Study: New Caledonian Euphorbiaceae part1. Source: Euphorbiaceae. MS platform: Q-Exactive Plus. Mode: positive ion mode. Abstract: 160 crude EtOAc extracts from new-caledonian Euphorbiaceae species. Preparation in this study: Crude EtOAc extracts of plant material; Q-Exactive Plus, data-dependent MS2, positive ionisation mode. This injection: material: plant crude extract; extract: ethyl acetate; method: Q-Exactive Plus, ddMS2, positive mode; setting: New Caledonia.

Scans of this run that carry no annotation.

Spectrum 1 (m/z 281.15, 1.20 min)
71.0134 (I=1); 97.0289 (I=1); 147.0443 (I=2); 151.0375 (I=1); 153.0547 (I=1); 153.0998 (I=19); 175.0390 (I=8); 179.0338 (I=4); 179.0703 (I=1); 193.0495 (I=3);
195.0283 (I=2); 197.0445 (I=12); 205.0497 (I=2); 207.0653 (I=7); 217.0496 (I=2); 219.0650 (I=2); 220.0368 (I=1); 221.0442 (I=2); 235.0603 (I=7); 245.0445 (I=5);
263.0542 (I=5); 281.1472 (I=100)

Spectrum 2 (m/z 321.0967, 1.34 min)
133.0281 (I=4); 135.0441 (I=7); 139.0388 (I=52); 153.0545 (I=100); 154.0576 (I=5); 163.0387 (I=13); 177.0545 (I=4); 183.0650 (I=4); 195.0650 (I=4); 209.0807 (I=11)

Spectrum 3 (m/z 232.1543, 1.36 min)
55.0550 (I=6); 69.0704 (I=3); 96.0811 (I=4); 101.0600 (I=4); 114.0915 (I=100); 115.0950 (I=4); 132.1019 (I=19); 214.1437 (I=27)

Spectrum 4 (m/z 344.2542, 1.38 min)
89.0602 (I=8); 96.0810 (I=7); 114.0915 (I=100); 115.0949 (I=3); 131.1179 (I=18); 133.0860 (I=2); 214.1436 (I=4); 227.1752 (I=36); 228.1591 (I=14); 244.2022 (I=11);
326.2433 (I=15); 327.2254 (I=11)

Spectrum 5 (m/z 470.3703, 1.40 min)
96.0812 (I=23); 113.1075 (I=7); 114.0915 (I=100); 131.1179 (I=19); 209.1648 (I=46); 210.1681 (I=5); 226.1915 (I=19); 227.1753 (I=94); 228.1592 (I=15); 228.1793 (I=6);
244.1781 (I=3); 244.2019 (I=50); 322.2492 (I=31); 339.2751 (I=13); 340.2584 (I=41); 357.2859 (I=50); 358.2894 (I=6); 435.3326 (I=5); 452.3600 (I=21); 453.3428 (I=25);
454.3453 (I=5); 470.3704 (I=53)

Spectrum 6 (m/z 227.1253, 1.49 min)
61.0113 (I=2); 63.9319 (I=1); 114.0915 (I=1); 121.0649 (I=15); 139.0089 (I=2); 140.0471 (I=2); 142.9506 (I=1); 148.9933 (I=1); 149.0596 (I=6); 150.9511 (I=2);
165.0069 (I=2); 167.0037 (I=14); 167.0701 (I=2); 177.0544 (I=18); 178.0579 (I=2); 181.0491 (I=1); 181.0861 (I=7); 185.0147 (I=1); 203.9384 (I=2); 208.9427 (I=2);
209.0797 (I=1); 227.1252 (I=100)

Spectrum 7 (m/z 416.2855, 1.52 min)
79.0217 (I=5); 89.0601 (I=100); 133.0859 (I=21); 348.6715 (I=5)

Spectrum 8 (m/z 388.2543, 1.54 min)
64.0825 (I=22); 64.0862 (I=5); 73.0033 (I=2); 89.0601 (I=100); 96.8770 (I=2); 114.0911 (I=4); 115.0942 (I=3); 133.0859 (I=23); 177.1125 (I=4); 211.1092 (I=2)

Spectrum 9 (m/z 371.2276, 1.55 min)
87.0448 (I=2); 89.0601 (I=100); 107.0707 (I=2); 114.0913 (I=17); 133.0861 (I=20); 227.1750 (I=9); 228.1601 (I=2); 341.8719 (I=2)

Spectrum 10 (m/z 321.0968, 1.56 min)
63.9572 (I=4); 133.0284 (I=4); 135.0439 (I=9); 139.0388 (I=52); 153.0544 (I=100); 154.0577 (I=5); 163.0388 (I=13); 177.0545 (I=2); 183.0654 (I=5); 195.0652 (I=3);
209.0806 (I=10)

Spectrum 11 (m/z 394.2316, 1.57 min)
65.9049 (I=1); 266.1836 (I=26); 267.1883 (I=2); 376.2202 (I=1); 394.2313 (I=100)

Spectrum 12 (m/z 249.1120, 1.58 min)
128.0624 (I=9); 129.0699 (I=25); 131.0856 (I=32); 143.0858 (I=5); 145.0651 (I=9); 157.0650 (I=18); 159.0805 (I=81); 161.0963 (I=27); 170.0724 (I=6); 170.9146 (I=6);
171.0806 (I=17); 173.0594 (I=6); 187.0752 (I=63); 188.9250 (I=21); 189.0911 (I=32); 199.0751 (I=10); 204.0785 (I=30); 216.0780 (I=12); 221.1170 (I=9); 226.9542 (I=9);
231.1014 (I=27); 249.1119 (I=100)

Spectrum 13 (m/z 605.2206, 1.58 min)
64.9383 (I=13); 64.9420 (I=35); 211.1404 (I=6); 411.1428 (I=8); 427.1347 (I=23); 428.1395 (I=9); 442.1593 (I=11); 443.1666 (I=84); 444.1739 (I=6); 500.1792 (I=6);
519.1238 (I=6); 605.2202 (I=100)

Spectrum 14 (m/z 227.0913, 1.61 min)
55.0185 (I=4); 73.0290 (I=44); 95.0495 (I=2); 114.0916 (I=4); 123.0441 (I=9); 140.0467 (I=42); 155.0701 (I=33); 167.0027 (I=5); 181.0494 (I=100); 181.0835 (I=5);
182.0522 (I=5); 203.9388 (I=3); 209.0809 (I=14)

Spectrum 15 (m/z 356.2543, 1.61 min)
85.0652 (I=11); 96.0811 (I=8); 113.0600 (I=9); 114.0915 (I=100); 115.0947 (I=3); 131.1179 (I=10); 190.1221 (I=5); 207.1493 (I=2); 208.1332 (I=20); 226.1918 (I=3);
227.1752 (I=13); 244.2020 (I=5)

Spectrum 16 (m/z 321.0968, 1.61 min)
133.0286 (I=2); 135.0441 (I=8); 139.0389 (I=46); 153.0545 (I=100); 154.0578 (I=2); 163.0386 (I=13); 177.0549 (I=2); 183.0651 (I=5); 195.0641 (I=3); 209.0814 (I=8)

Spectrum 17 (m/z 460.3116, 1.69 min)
53.0375 (I=3); 55.9080 (I=3); 63.9571 (I=46); 89.0601 (I=100); 114.0918 (I=3); 116.1341 (I=3); 133.0860 (I=33); 405.8430 (I=3)

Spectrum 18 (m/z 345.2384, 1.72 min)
55.0549 (I=3); 63.9113 (I=9); 69.0705 (I=3); 96.0810 (I=6); 114.0915 (I=100); 115.0756 (I=3); 115.0948 (I=3); 132.1019 (I=16); 227.1754 (I=8); 228.1591 (I=60);
229.1625 (I=3); 245.1853 (I=15); 327.2275 (I=20)

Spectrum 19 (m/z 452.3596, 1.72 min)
87.9590 (I=2); 90.0461 (I=1); 96.0812 (I=9); 114.0915 (I=24); 121.0287 (I=20); 197.0449 (I=2); 209.1652 (I=2); 226.1904 (I=2); 227.1747 (I=10); 233.0431 (I=2);
261.0753 (I=2); 301.7890 (I=2); 313.3492 (I=2); 339.2771 (I=2); 340.2617 (I=2); 343.6801 (I=1); 435.3268 (I=2); 452.3596 (I=100)

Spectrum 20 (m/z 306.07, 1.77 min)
61.0112 (I=3); 111.0441 (I=3); 123.0441 (I=64); 124.0477 (I=8); 149.0232 (I=93); 150.0264 (I=13); 151.0387 (I=6); 153.0180 (I=100); 154.0217 (I=12); 161.0230 (I=8);
167.0337 (I=20); 195.0291 (I=14); 213.0544 (I=9); 228.9285 (I=9); 231.0649 (I=80); 232.0687 (I=20); 241.0490 (I=11); 242.0527 (I=3); 246.9388 (I=9); 259.0598 (I=27);
260.0632 (I=6); 287.0549 (I=8)

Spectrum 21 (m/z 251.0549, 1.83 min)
91.0584 (I=2); 109.0649 (I=2); 119.0494 (I=6); 145.0286 (I=2); 147.0440 (I=13); 149.0591 (I=3); 162.0318 (I=2); 173.0238 (I=3); 175.0387 (I=19); 177.0546 (I=35);
178.0580 (I=3); 179.0338 (I=2); 190.0259 (I=6); 191.0337 (I=29); 205.0495 (I=100); 206.0532 (I=9); 219.0289 (I=33); 220.0316 (I=2); 233.0210 (I=2); 233.0444 (I=69);
234.0476 (I=2)

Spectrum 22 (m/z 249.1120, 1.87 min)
129.0699 (I=25); 131.0855 (I=36); 141.0697 (I=7); 143.0856 (I=9); 144.0568 (I=7); 157.0648 (I=19); 159.0804 (I=81); 161.0961 (I=26); 169.0761 (I=8); 170.0723 (I=8);
171.0803 (I=19); 173.0594 (I=8); 187.0753 (I=58); 189.0909 (I=30); 199.0752 (I=10); 203.0699 (I=7); 204.0779 (I=37); 216.0780 (I=15); 219.1013 (I=7); 221.1168 (I=9);
231.1015 (I=20); 249.1119 (I=100)

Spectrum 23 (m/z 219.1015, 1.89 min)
64.0720 (I=16); 129.0700 (I=17); 131.0855 (I=27); 134.9561 (I=13); 141.0698 (I=17); 150.9510 (I=12); 157.0646 (I=18); 158.0722 (I=7); 159.0068 (I=7); 159.0804 (I=27);
169.0645 (I=15); 170.0724 (I=7); 174.0674 (I=46); 175.0754 (I=13); 186.0672 (I=12); 189.0909 (I=100); 190.0944 (I=8); 191.1067 (I=6); 192.9622 (I=17); 201.0908 (I=41);
201.1638 (I=6); 219.1013 (I=45)

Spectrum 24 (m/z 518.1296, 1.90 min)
64.9451 (I=39); 146.0601 (I=9); 172.0391 (I=100); 209.0444 (I=26); 220.0593 (I=6); 334.3744 (I=5); 347.0438 (I=8); 372.6732 (I=6)

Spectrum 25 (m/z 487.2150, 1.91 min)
63.9097 (I=5); 114.0915 (I=2); 228.1596 (I=1); 265.9511 (I=3); 335.0948 (I=12); 343.9970 (I=3); 345.0058 (I=1); 355.1728 (I=6); 362.0089 (I=5); 386.0089 (I=1);
487.2149 (I=100)

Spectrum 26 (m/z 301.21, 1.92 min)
62.0192 (I=6); 63.9458 (I=14); 114.0915 (I=100); 132.1023 (I=7); 228.1602 (I=11); 245.1865 (I=4)

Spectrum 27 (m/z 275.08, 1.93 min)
63.9983 (I=2); 79.0219 (I=2); 119.0493 (I=4); 120.0527 (I=5); 123.0442 (I=4); 124.0477 (I=3); 147.0441 (I=55); 148.0475 (I=71); 149.0497 (I=8); 153.0183 (I=100);
154.0216 (I=94); 155.0229 (I=19); 171.0288 (I=5); 172.0323 (I=4); 190.0585 (I=2); 275.0814 (I=18)

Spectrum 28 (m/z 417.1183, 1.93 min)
96.0813 (I=4); 114.0916 (I=34); 147.0441 (I=13); 153.0181 (I=4); 165.0182 (I=27); 177.0181 (I=10); 183.0290 (I=13); 191.0340 (I=20); 195.0284 (I=4); 219.0289 (I=100);
220.0321 (I=7); 231.0288 (I=30); 233.0448 (I=4); 243.0286 (I=11); 249.0393 (I=9); 261.0394 (I=30); 279.0496 (I=5); 285.0758 (I=21); 294.7088 (I=5); 297.0768 (I=21);
339.0864 (I=12); 351.0869 (I=7)

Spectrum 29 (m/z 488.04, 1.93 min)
147.0437 (I=23); 265.9507 (I=73); 266.9540 (I=7); 283.9613 (I=8); 291.9676 (I=8); 297.9930 (I=7); 300.0090 (I=9); 328.0031 (I=15); 335.0952 (I=32); 341.9826 (I=9);
342.9908 (I=10); 343.9977 (I=86); 345.0051 (I=73); 355.1722 (I=18); 362.0087 (I=100); 363.0149 (I=46); 383.0208 (I=10); 386.0088 (I=46); 387.0151 (I=17); 398.0094 (I=17);
412.0228 (I=14); 423.0174 (I=9)

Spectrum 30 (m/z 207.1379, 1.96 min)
67.0549 (I=18); 81.0703 (I=8); 85.0289 (I=10); 85.0653 (I=11); 95.0859 (I=99); 105.0702 (I=15); 107.0858 (I=27); 109.0648 (I=9); 119.0856 (I=33); 121.1010 (I=21);
123.0806 (I=100); 123.1168 (I=15); 131.0858 (I=8); 133.1014 (I=8); 147.0805 (I=9); 147.1164 (I=21); 149.0961 (I=59); 161.1324 (I=34); 165.1273 (I=17); 184.9688 (I=35);
189.1277 (I=30); 207.1376 (I=42)

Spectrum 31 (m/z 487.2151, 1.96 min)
147.0435 (I=2); 179.8243 (I=2); 259.9756 (I=2); 265.9511 (I=17); 291.7721 (I=2); 291.9661 (I=2); 300.0111 (I=2); 308.1542 (I=2); 328.0037 (I=3); 335.0945 (I=10);
343.9975 (I=23); 345.0054 (I=10); 355.1720 (I=4); 362.0068 (I=22); 363.0180 (I=3); 383.0194 (I=2); 386.0095 (I=9); 398.0119 (I=3); 436.0223 (I=2); 487.2146 (I=100)

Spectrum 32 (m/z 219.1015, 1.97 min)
61.0113 (I=2); 129.0698 (I=14); 131.0856 (I=28); 134.9562 (I=8); 141.0696 (I=16); 150.9511 (I=7); 157.0107 (I=5); 157.0646 (I=19); 158.0736 (I=7); 159.0067 (I=5);
159.0802 (I=28); 169.0644 (I=13); 170.0719 (I=6); 174.0674 (I=49); 175.0751 (I=12); 186.0675 (I=13); 189.0910 (I=100); 190.0948 (I=7); 191.1068 (I=6); 192.9619 (I=12);
201.0909 (I=39); 219.1015 (I=44)

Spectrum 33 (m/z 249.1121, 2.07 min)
105.0700 (I=8); 114.0912 (I=7); 119.0856 (I=6); 129.0701 (I=24); 131.0854 (I=32); 141.0699 (I=7); 144.0567 (I=9); 147.1167 (I=14); 157.0645 (I=16); 159.0802 (I=77);
161.0960 (I=27); 169.0759 (I=6); 171.0807 (I=16); 173.0594 (I=7); 187.0751 (I=58); 189.0907 (I=28); 199.0750 (I=9); 204.0780 (I=32); 216.0785 (I=15); 221.1169 (I=8);
231.1016 (I=23); 249.1116 (I=100)

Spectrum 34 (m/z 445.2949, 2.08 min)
69.0705 (I=41); 81.0704 (I=29); 95.0497 (I=7); 95.0860 (I=7); 97.0651 (I=27); 99.0808 (I=20); 107.0856 (I=11); 123.0804 (I=34); 149.0956 (I=7); 165.1274 (I=78);
167.0698 (I=9); 173.0962 (I=17); 205.0467 (I=10); 249.1468 (I=10); 250.0812 (I=20); 283.1683 (I=12); 301.1792 (I=43); 331.2267 (I=8); 371.2212 (I=100); 372.2256 (I=10);
409.2747 (I=9); 427.2851 (I=22)

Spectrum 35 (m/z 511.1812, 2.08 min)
89.1139 (I=6); 121.0283 (I=100); 167.0699 (I=24); 181.0844 (I=9); 377.3550 (I=6)

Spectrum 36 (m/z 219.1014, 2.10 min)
129.0697 (I=6); 131.0855 (I=33); 134.9558 (I=28); 141.0698 (I=19); 150.9508 (I=23); 152.9666 (I=7); 156.0737 (I=7); 157.0108 (I=12); 157.0648 (I=19); 158.0725 (I=5);
159.0062 (I=8); 159.0805 (I=29); 159.1167 (I=5); 169.0645 (I=15); 174.0672 (I=44); 175.0744 (I=12); 186.0675 (I=7); 189.0907 (I=100); 190.0946 (I=7); 192.9622 (I=30);
201.0907 (I=42); 219.1006 (I=43)

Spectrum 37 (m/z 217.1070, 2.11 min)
55.0549 (I=10); 63.9482 (I=2); 83.0496 (I=19); 83.0859 (I=3); 85.0653 (I=4); 87.0444 (I=5); 89.0237 (I=5); 89.0601 (I=8); 101.0600 (I=14); 111.0443 (I=64);
112.0476 (I=3); 113.0600 (I=3); 127.0754 (I=8); 129.0547 (I=9); 155.0701 (I=100); 156.0734 (I=6); 157.0109 (I=6); 173.0807 (I=40); 174.0838 (I=3); 199.0966 (I=3);
217.1069 (I=20)

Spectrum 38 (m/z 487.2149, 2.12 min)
114.0915 (I=5); 203.0530 (I=1); 228.1591 (I=2); 275.0737 (I=2); 335.0944 (I=34); 336.0974 (I=3); 355.1721 (I=11); 356.1750 (I=1); 487.2147 (I=100)

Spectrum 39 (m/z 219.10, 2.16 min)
129.0699 (I=15); 131.0856 (I=26); 134.9561 (I=7); 141.0698 (I=17); 150.9510 (I=5); 156.0738 (I=8); 157.0649 (I=18); 158.0721 (I=7); 159.0068 (I=4); 159.0804 (I=27);
169.0648 (I=13); 170.0721 (I=6); 174.0676 (I=47); 175.0747 (I=10); 186.0676 (I=14); 189.0909 (I=100); 190.0939 (I=8); 191.1065 (I=5); 192.9611 (I=10); 201.0910 (I=36);
202.0939 (I=3); 219.1014 (I=43)

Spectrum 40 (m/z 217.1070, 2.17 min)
55.0549 (I=11); 61.0113 (I=5); 83.0496 (I=19); 83.0859 (I=4); 85.0653 (I=5); 87.0445 (I=4); 89.0238 (I=4); 89.0602 (I=8); 101.0599 (I=12); 111.0442 (I=54);
127.0751 (I=7); 129.0550 (I=11); 155.0701 (I=100); 156.0734 (I=7); 157.0108 (I=35); 173.0807 (I=41); 199.1478 (I=7); 217.1065 (I=23)

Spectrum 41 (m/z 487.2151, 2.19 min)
63.9143 (I=13); 63.9180 (I=2); 69.9738 (I=1); 114.0919 (I=1); 300.0400 (I=1); 335.0946 (I=24); 355.1726 (I=7); 377.0171 (I=3); 487.2150 (I=100)

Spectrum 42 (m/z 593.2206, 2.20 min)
147.0437 (I=4); 155.0320 (I=5); 219.0635 (I=4); 232.0708 (I=6); 233.0766 (I=4); 234.0860 (I=100); 235.0924 (I=14); 413.1560 (I=17); 461.2224 (I=3); 548.7228 (I=4);
574.3676 (I=7)

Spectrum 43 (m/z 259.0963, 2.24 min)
157.1011 (I=3); 185.0957 (I=5); 187.1116 (I=3); 197.0957 (I=3); 199.0758 (I=2); 207.8748 (I=2); 213.0908 (I=78); 214.0939 (I=6); 225.8853 (I=2); 241.0857 (I=100);
242.0889 (I=9); 259.0961 (I=22)

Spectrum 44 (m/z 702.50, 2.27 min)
64.2472 (I=3); 702.4962 (I=100)

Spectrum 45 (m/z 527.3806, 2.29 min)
96.0811 (I=6); 113.1076 (I=3); 114.0915 (I=100); 115.0757 (I=3); 115.0949 (I=10); 132.1019 (I=4); 169.1334 (I=3); 209.1648 (I=8); 226.1907 (I=3); 227.1752 (I=7);
228.1593 (I=35); 229.1627 (I=9); 245.1857 (I=8); 322.2484 (I=3); 340.2596 (I=4); 341.2417 (I=13); 342.2464 (I=5); 358.2697 (I=6); 359.2742 (I=3); 454.3311 (I=2)

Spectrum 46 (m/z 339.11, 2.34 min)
96.0810 (I=2); 114.0916 (I=26); 145.0284 (I=21); 177.0546 (I=100); 178.0578 (I=5); 209.1648 (I=5)

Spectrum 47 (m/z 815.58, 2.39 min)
96.7672 (I=2); 815.5819 (I=100)

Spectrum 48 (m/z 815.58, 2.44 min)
65.7256 (I=1); 93.9046 (I=1); 815.5806 (I=100)

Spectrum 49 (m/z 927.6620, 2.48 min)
64.4230 (I=2); 927.6617 (I=100)

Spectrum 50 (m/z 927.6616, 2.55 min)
64.4263 (I=3); 927.6613 (I=100)

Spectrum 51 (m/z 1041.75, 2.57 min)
1040.7455 (I=84); 1041.7478 (I=100)

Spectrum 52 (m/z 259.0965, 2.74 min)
157.1011 (I=3); 185.0958 (I=5); 187.1118 (I=3); 199.0755 (I=3); 207.8758 (I=3); 213.0909 (I=77); 214.0941 (I=9); 225.8864 (I=4); 241.0857 (I=100); 242.0893 (I=10);
259.0962 (I=22)

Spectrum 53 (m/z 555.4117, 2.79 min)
96.0808 (I=5); 114.0914 (I=100); 132.1018 (I=2); 197.1640 (I=5); 209.1647 (I=8); 227.1753 (I=9); 228.1590 (I=44); 229.1628 (I=2); 245.1856 (I=7); 322.2484 (I=5);
340.2576 (I=7); 341.2431 (I=18); 358.2693 (I=8); 453.3420 (I=5); 454.3260 (I=4); 471.3513 (I=2)

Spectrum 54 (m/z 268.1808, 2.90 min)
74.0969 (I=100); 175.1227 (I=15); 195.0914 (I=49); 196.0946 (I=5); 213.1644 (I=2); 268.1805 (I=15)

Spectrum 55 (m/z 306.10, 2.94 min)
81.0703 (I=4); 95.0857 (I=4); 107.0858 (I=4); 109.1013 (I=4); 114.0915 (I=5); 123.0441 (I=50); 124.0473 (I=4); 137.0597 (I=4); 161.0571 (I=31); 162.0605 (I=4);
165.0545 (I=100); 166.0577 (I=15); 183.0650 (I=85); 184.0687 (I=8); 223.0572 (I=14)

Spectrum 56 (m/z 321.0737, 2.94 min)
72.9982 (I=4); 109.0651 (I=5); 114.0914 (I=6); 135.0803 (I=4); 158.0664 (I=4); 183.1485 (I=4); 214.1976 (I=4); 215.0702 (I=17); 221.2614 (I=5); 243.0652 (I=21);
261.0753 (I=100); 262.0777 (I=10)

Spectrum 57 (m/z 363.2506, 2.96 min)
64.3726 (I=10); 114.0915 (I=4); 197.6127 (I=1); 209.9445 (I=1); 363.2502 (I=100)

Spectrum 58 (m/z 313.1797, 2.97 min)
69.0704 (I=21); 81.0703 (I=12); 95.0859 (I=35); 107.0856 (I=12); 147.0800 (I=26); 161.0597 (I=100); 163.0751 (I=27); 173.0964 (I=25); 185.0959 (I=36); 189.0906 (I=11);
197.0957 (I=35); 199.1113 (I=28); 211.1121 (I=12); 213.0909 (I=25); 213.1273 (I=20); 215.1057 (I=12); 225.1281 (I=20); 241.1224 (I=83); 267.1745 (I=25); 269.1536 (I=10);
295.1696 (I=41); 313.1782 (I=63)

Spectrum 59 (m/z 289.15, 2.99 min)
92.0496 (I=2); 94.0654 (I=11); 195.0915 (I=100); 196.0949 (I=21); 289.1523 (I=21)

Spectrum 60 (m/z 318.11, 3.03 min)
269.0803 (I=40); 270.0838 (I=13); 271.0958 (I=8); 272.0990 (I=3); 299.0908 (I=100); 300.0942 (I=38); 301.0968 (I=3)

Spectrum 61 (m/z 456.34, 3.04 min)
96.0810 (I=5); 113.1077 (I=2); 114.0914 (I=100); 115.0754 (I=4); 115.0946 (I=2); 132.1020 (I=6); 209.1645 (I=6); 211.1810 (I=2); 227.1745 (I=10); 228.1590 (I=34);
229.1621 (I=2); 245.1854 (I=13); 340.2596 (I=4); 341.2424 (I=10); 358.2701 (I=6)

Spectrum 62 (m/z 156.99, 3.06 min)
53.9397 (I=9); 70.9421 (I=2); 72.9375 (I=5); 73.9380 (I=3); 74.9380 (I=31); 78.9974 (I=12); 90.9479 (I=3); 92.9482 (I=10); 97.0078 (I=30); 105.9550 (I=2);
106.9920 (I=68); 110.0714 (I=6); 113.9636 (I=5); 114.9648 (I=4); 115.9641 (I=100); 116.9718 (I=2); 125.0024 (I=92); 126.9553 (I=13); 133.9499 (I=7); 133.9744 (I=20);
144.9657 (I=5); 151.9602 (I=3)

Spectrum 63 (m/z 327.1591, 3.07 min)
67.0548 (I=6); 69.0702 (I=4); 83.0858 (I=5); 89.0597 (I=7); 95.0858 (I=11); 103.0544 (I=11); 120.0950 (I=5); 121.0654 (I=7); 127.9119 (I=5); 131.0488 (I=28);
133.0648 (I=58); 135.0804 (I=18); 137.0595 (I=100); 145.0652 (I=6); 151.0751 (I=7); 163.0751 (I=77); 164.0788 (I=5); 199.0771 (I=5); 235.1130 (I=6)
